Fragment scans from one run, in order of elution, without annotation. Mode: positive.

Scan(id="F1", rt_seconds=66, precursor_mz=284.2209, mz_values=[57.075, 59.065, 79.055, 85.067, 86.097, 87.042, 98.985, 105.070, 107.084, 109.104, 114.962, 119.089, 123.116, 133.065, 133.099, 133.113, 147.077, 149.022, 155.050, 161.095, 189.163, 199.182, 207.175, 235.169, 239.149, 242.145, 249.182, 266.199, 266.260, 267.150, 267.172, 267.193, 267.236, 284.223], intensity_values=[3, 3, 5, 15, 2, 2, 19, 5, 28, 4, 3, 4, 6, 4, 6, 2, 2, 2, 6, 6, 23, 6, 100, 75, 6, 7, 10, 4, 3, 6, 9, 54, 17, 57])

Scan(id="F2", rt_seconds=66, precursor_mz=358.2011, mz_values=[59.062, 88.111, 91.056, 95.087, 98.981, 119.085, 147.118, 149.025, 165.069, 165.096, 173.129, 191.114, 191.139, 205.085, 215.020, 228.094, 229.041, 239.071, 256.964, 277.189, 281.243, 285.122, 300.287, 305.246, 309.209, 309.239, 313.141, 340.202, 341.090, 341.182, 341.213, 341.244, 341.266, 341.298, 341.362, 358.199], intensity_values=[5, 2, 5, 2, 3, 2, 4, 11, 2, 2, 5, 2, 3, 6, 3, 2, 5, 3, 33, 5, 4, 2, 2, 2, 7, 4, 28, 4, 65, 4, 2, 3, 5, 5, 2, 100])

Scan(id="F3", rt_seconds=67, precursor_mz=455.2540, mz_values=[59.063, 263.129, 283.291, 314.241, 337.208, 340.290, 395.145, 414.274, 455.254], intensity_values=[39, 1, 1, 4, 1, 2, 2, 1, 100])

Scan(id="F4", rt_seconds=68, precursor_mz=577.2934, mz_values=[59.064, 222.138, 388.298, 419.178, 517.139, 517.163, 559.400, 560.287, 560.315, 560.380, 577.291], intensity_values=[6, 1, 2, 1, 1, 3, 1, 1, 3, 5, 100])

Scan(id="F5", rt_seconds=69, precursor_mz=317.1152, mz_values=[59.063, 81.070, 95.088, 110.103, 133.100, 141.126, 148.121, 155.142, 156.148, 180.189, 196.945, 236.245, 245.227, 246.232, 256.966, 264.240, 281.246, 282.252, 299.228, 299.254, 299.277, 300.259, 317.114], intensity_values=[1, 1, 1, 1, 1, 2, 1, 1, 1, 1, 3, 2, 2, 5, 10, 6, 4, 30, 1, 2, 1, 17, 100])

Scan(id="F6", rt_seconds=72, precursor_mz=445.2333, mz_values=[59.062, 88.112, 199.071, 265.153, 296.988, 301.144, 315.191, 382.872, 383.074, 384.975, 400.205, 400.228, 400.253, 427.338, 428.230, 428.313, 445.236], intensity_values=[19, 2, 1, 2, 1, 1, 3, 2, 1, 1, 4, 1, 7, 1, 11, 14, 100])

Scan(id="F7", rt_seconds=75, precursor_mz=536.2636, mz_values=[105.070, 133.063, 164.951, 279.121, 279.160, 281.050, 281.064, 313.051, 372.123, 393.088, 395.288, 399.166, 399.188, 411.249, 449.142, 449.172, 500.307, 519.235, 536.265], intensity_values=[8, 7, 4, 8, 4, 3, 3, 2, 3, 26, 6, 3, 6, 7, 21, 4, 3, 100, 55])

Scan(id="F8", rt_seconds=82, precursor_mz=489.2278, mz_values=[59.063, 74.096, 105.070, 119.084, 120.089, 133.066, 134.068, 135.080, 136.083, 231.100, 232.102, 249.109, 250.116, 282.130, 295.110, 296.116, 309.171, 310.173, 375.116, 384.177, 392.355, 415.209, 416.215, 431.168, 471.275, 472.275, 472.353, 489.225], intensity_values=[20, 1, 1, 3, 1, 4, 1, 1, 1, 1, 1, 5, 4, 1, 1, 1, 1, 2, 1, 1, 1, 1, 6, 2, 1, 8, 1, 100])

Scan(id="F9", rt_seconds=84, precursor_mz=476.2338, mz_values=[243.013, 279.108, 375.108, 417.248, 419.079, 431.174, 435.123, 459.274, 476.237], intensity_values=[3, 2, 2, 2, 2, 100, 5, 7, 62])

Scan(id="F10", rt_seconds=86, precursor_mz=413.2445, mz_values=[59.063, 83.087, 85.029, 86.036, 119.083, 119.094, 133.067, 149.100, 158.098, 255.181, 271.163, 273.186, 279.125, 279.171, 301.144, 353.153, 353.172, 353.228, 353.275, 354.266, 378.305, 395.356], intensity_values=[100, 5, 38, 8, 9, 4, 12, 7, 7, 6, 7, 4, 23, 5, 38, 8, 18, 8, 5, 8, 13, 8])

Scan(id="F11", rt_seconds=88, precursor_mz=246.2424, mz_values=[55.059, 59.062, 59.066, 83.051, 83.087, 101.061, 109.068, 111.043, 123.075, 126.021, 129.053, 131.082, 141.087, 145.052, 147.120, 165.125, 169.088, 187.091, 188.011, 193.126, 211.098, 211.136, 229.146, 229.172, 246.241], intensity_values=[6, 6, 4, 5, 2, 8, 8, 3, 2, 4, 13, 2, 4, 4, 5, 6, 11, 3, 3, 4, 6, 34, 100, 3, 51])

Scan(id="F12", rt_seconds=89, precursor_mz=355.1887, mz_values=[59.064, 88.110, 100.110, 104.076, 104.994, 105.069, 107.087, 119.085, 131.083, 133.061, 147.112, 149.025, 149.135, 151.144, 159.121, 175.009, 188.116, 205.087, 205.120, 221.116, 221.128, 235.127, 273.180, 291.233, 295.183, 319.246, 337.175, 337.314, 338.267], intensity_values=[30, 6, 3, 4, 7, 3, 3, 31, 5, 10, 3, 19, 5, 5, 41, 4, 6, 12, 29, 21, 12, 8, 100, 14, 5, 10, 8, 10, 10])

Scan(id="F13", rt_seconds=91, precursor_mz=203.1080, mz_values=[59.066, 82.998, 84.000, 101.008, 101.029, 102.969, 105.069, 115.056, 119.084, 119.093, 123.086, 128.060, 129.068, 133.099, 141.069, 142.075, 143.034, 143.059, 145.099, 157.100, 161.090, 186.120, 203.106], intensity_values=[6, 11, 2, 18, 2, 2, 4, 13, 4, 3, 7, 5, 8, 3, 60, 100, 3, 10, 7, 66, 7, 8, 15])

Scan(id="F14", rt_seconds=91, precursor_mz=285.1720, mz_values=[59.063, 67.054, 72.053, 77.042, 81.075, 100.035, 109.099, 119.018, 123.082, 142.081, 155.030, 167.137, 173.040, 181.013, 200.966, 201.127, 225.023, 225.154, 225.218, 228.993, 229.011, 229.099, 243.129, 253.181, 266.316, 267.165, 267.195, 267.230, 267.259, 285.175], intensity_values=[2, 2, 3, 3, 3, 6, 4, 2, 4, 8, 7, 3, 7, 10, 6, 5, 3, 2, 9, 3, 3, 14, 4, 5, 2, 100, 8, 7, 15, 51])

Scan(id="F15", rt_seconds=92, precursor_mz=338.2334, mz_values=[59.063, 60.065, 60.082, 101.060, 119.087, 149.027, 171.116, 188.138, 202.056, 280.105, 293.161, 303.222, 320.231, 321.175, 321.207, 321.275], intensity_values=[100, 13, 13, 4, 3, 4, 10, 3, 3, 12, 3, 3, 5, 3, 5, 8])

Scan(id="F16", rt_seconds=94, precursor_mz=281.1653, mz_values=[121.029, 122.033, 123.034, 149.024, 150.026, 151.028, 205.085, 206.089, 207.093, 281.166], intensity_values=[4, 3, 4, 53, 81, 100, 4, 7, 21, 32])

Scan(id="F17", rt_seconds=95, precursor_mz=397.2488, mz_values=[59.062, 95.085, 107.087, 119.022, 119.035, 119.085, 133.064, 135.077, 135.088, 171.114, 207.109, 256.958, 256.969, 263.119, 271.166, 296.182, 361.309, 379.295, 380.265, 380.320, 397.249], intensity_values=[66, 2, 4, 3, 5, 6, 19, 6, 5, 3, 6, 3, 3, 5, 5, 10, 8, 11, 3, 8, 100])

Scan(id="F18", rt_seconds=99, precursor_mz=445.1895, mz_values=[59.063, 85.029, 144.101, 145.049, 147.021, 147.117, 159.079, 193.041, 205.039, 205.051, 215.145, 223.051, 241.066, 241.189, 248.247, 257.029, 271.206, 279.111, 297.125, 333.066, 335.176, 368.282, 385.302, 389.131, 445.191], intensity_values=[2, 7, 2, 1, 1, 1, 2, 1, 1, 1, 2, 9, 3, 1, 1, 2, 5, 4, 3, 6, 4, 2, 2, 21, 100])

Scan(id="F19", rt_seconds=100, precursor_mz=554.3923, mz_values=[104.106, 184.073, 478.329, 496.340, 554.391], intensity_values=[3, 10, 6, 100, 21])

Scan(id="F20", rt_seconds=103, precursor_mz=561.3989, mz_values=[59.063, 104.109, 162.956, 283.232, 340.303, 439.189, 440.194, 440.220, 462.287, 501.249, 502.242, 544.403, 561.393], intensity_values=[4, 1, 2, 1, 1, 1, 3, 1, 1, 9, 15, 1, 100])

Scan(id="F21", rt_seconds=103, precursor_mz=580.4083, mz_values=[184.072, 301.141, 302.145, 504.356, 520.240, 522.356, 531.275, 580.411], intensity_values=[26, 8, 7, 2, 2, 100, 2, 19])

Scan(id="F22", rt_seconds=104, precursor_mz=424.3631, mz_values=[85.029, 89.061, 133.086, 155.010, 177.112, 195.122, 239.149, 407.258, 407.337, 424.358], intensity_values=[2, 10, 17, 2, 5, 2, 74, 3, 40, 100])

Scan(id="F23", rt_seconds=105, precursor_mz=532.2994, mz_values=[88.109, 102.130, 119.085, 120.090, 146.980, 327.291, 389.291, 390.302, 390.317, 391.303, 391.893, 431.200, 441.227, 473.260, 476.117, 476.134, 486.278, 487.264, 514.334, 515.295, 518.327], intensity_values=[4, 6, 3, 2, 5, 21, 3, 7, 5, 100, 2, 2, 3, 39, 7, 9, 8, 5, 5, 9, 2])

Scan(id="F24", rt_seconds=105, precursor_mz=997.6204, mz_values=[459.237, 496.343, 518.259, 518.318, 522.349, 544.341, 875.449, 893.462, 936.468, 936.509, 954.530, 997.616], intensity_values=[1, 1, 1, 47, 1, 10, 1, 2, 1, 2, 1, 100])

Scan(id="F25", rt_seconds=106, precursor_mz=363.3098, mz_values=[59.067, 89.063, 107.074, 133.085, 149.019, 195.122, 242.984, 251.042, 278.222, 281.191, 285.175, 303.193, 307.141, 310.236, 328.169, 328.256, 345.318, 346.240], intensity_values=[5, 13, 2, 22, 4, 100, 6, 20, 16, 20, 12, 8, 6, 6, 9, 4, 7, 9])

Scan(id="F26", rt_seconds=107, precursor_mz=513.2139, mz_values=[250.986, 327.203, 328.204, 393.188, 457.152, 496.390, 513.212], intensity_values=[11, 3, 2, 3, 100, 5, 58])

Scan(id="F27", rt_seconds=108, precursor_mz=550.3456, mz_values=[59.063, 60.066, 74.098, 119.086, 125.002, 133.063, 135.083, 175.064, 184.073, 229.002, 235.142, 237.163, 279.126, 297.142, 309.135, 399.220, 413.196, 435.152, 435.172, 436.168, 491.216, 491.234, 491.260, 492.343, 533.294, 550.347], intensity_values=[10, 2, 1, 15, 2, 3, 2, 1, 43, 2, 2, 10, 4, 4, 4, 1, 5, 2, 4, 2, 2, 2, 2, 1, 50, 100])

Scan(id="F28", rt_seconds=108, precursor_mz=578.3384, mz_values=[88.113, 102.130, 321.209, 435.173, 457.203, 475.213, 516.604, 517.147, 517.221, 518.256, 518.332, 533.287, 578.341], intensity_values=[9, 3, 3, 4, 98, 3, 2, 3, 2, 100, 2, 3, 57])

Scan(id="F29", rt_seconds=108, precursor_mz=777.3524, mz_values=[301.143, 457.158, 499.196, 545.347, 777.346], intensity_values=[3, 5, 100, 3, 35])

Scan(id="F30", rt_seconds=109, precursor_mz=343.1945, mz_values=[59.062, 163.077, 165.024, 175.038, 175.080, 193.052, 239.268, 240.234, 256.166, 285.131, 301.131, 301.190, 302.145, 325.167, 325.190, 326.308, 343.193], intensity_values=[2, 3, 1, 1, 1, 1, 2, 5, 1, 1, 5, 1, 32, 1, 2, 4, 100])

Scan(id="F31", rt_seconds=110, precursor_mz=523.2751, mz_values=[59.063, 86.097, 104.107, 105.111, 125.000, 184.074, 185.077, 258.112, 340.293, 446.273, 504.347, 505.348, 521.692], intensity_values=[3, 3, 20, 5, 4, 100, 27, 2, 6, 2, 3, 57, 6])

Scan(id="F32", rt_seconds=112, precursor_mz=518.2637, mz_values=[104.106, 146.983, 161.963, 179.981, 192.954, 313.277, 321.211, 381.291, 401.183, 457.201, 459.245, 475.224, 501.325, 518.261], intensity_values=[5, 3, 2, 1, 2, 5, 2, 2, 1, 65, 60, 14, 2, 100])

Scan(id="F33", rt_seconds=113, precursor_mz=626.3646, mz_values=[122.059, 152.067, 188.090, 220.036, 276.063, 463.217, 464.322, 485.264, 524.310, 542.326, 544.336, 566.319, 572.324, 572.350, 590.342, 608.359, 626.359], intensity_values=[1, 2, 2, 2, 2, 6, 2, 7, 1, 48, 21, 2, 4, 2, 10, 7, 100])

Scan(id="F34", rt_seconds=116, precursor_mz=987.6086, mz_values=[339.288, 367.281, 462.294, 480.306, 508.300, 987.602], intensity_values=[4, 14, 4, 31, 19, 100])

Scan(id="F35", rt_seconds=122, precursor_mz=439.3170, mz_values=[89.061, 133.086, 134.091, 155.010, 177.114, 239.149, 240.153, 266.284, 267.286, 284.296, 285.298, 364.270, 365.267, 396.261, 421.290, 422.356], intensity_values=[6, 8, 3, 4, 3, 31, 27, 17, 100, 9, 47, 2, 12, 4, 60, 27])

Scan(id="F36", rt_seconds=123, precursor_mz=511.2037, mz_values=[86.098, 104.108, 105.111, 125.000, 166.063, 184.073, 185.076, 258.110, 327.291, 328.292, 434.276, 455.137, 492.345, 493.349, 511.198], intensity_values=[4, 23, 6, 5, 2, 100, 31, 3, 2, 6, 3, 5, 5, 59, 16])

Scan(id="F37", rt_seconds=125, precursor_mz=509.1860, mz_values=[88.115, 147.020, 159.081, 184.074, 211.053, 223.053, 241.062, 266.257, 271.206, 279.118, 321.036, 324.028, 335.182, 367.282, 368.290, 378.101, 379.095, 380.103, 397.060, 435.166, 436.164, 453.128, 492.227, 507.565, 509.184], intensity_values=[1, 1, 2, 2, 1, 11, 2, 1, 2, 2, 3, 2, 4, 9, 44, 3, 7, 8, 4, 4, 3, 28, 14, 3, 100])

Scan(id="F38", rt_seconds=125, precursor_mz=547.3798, mz_values=[59.063, 531.270, 545.527], intensity_values=[100, 6, 7])

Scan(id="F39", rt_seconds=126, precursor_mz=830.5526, mz_values=[119.083, 252.271, 282.280, 300.290, 397.208, 416.348, 473.270, 531.273, 532.336, 830.555], intensity_values=[1, 1, 28, 21, 1, 1, 1, 4, 5, 100])

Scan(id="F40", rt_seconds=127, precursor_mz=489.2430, mz_values=[147.021, 175.016, 241.063, 321.030, 377.093, 433.156], intensity_values=[13, 3, 3, 41, 100, 44])

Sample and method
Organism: Mus musculus
Run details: strain: C57BL/6; treatment: high-fat diet; material: sciatic nerve; time: 24 weeks of age
Study: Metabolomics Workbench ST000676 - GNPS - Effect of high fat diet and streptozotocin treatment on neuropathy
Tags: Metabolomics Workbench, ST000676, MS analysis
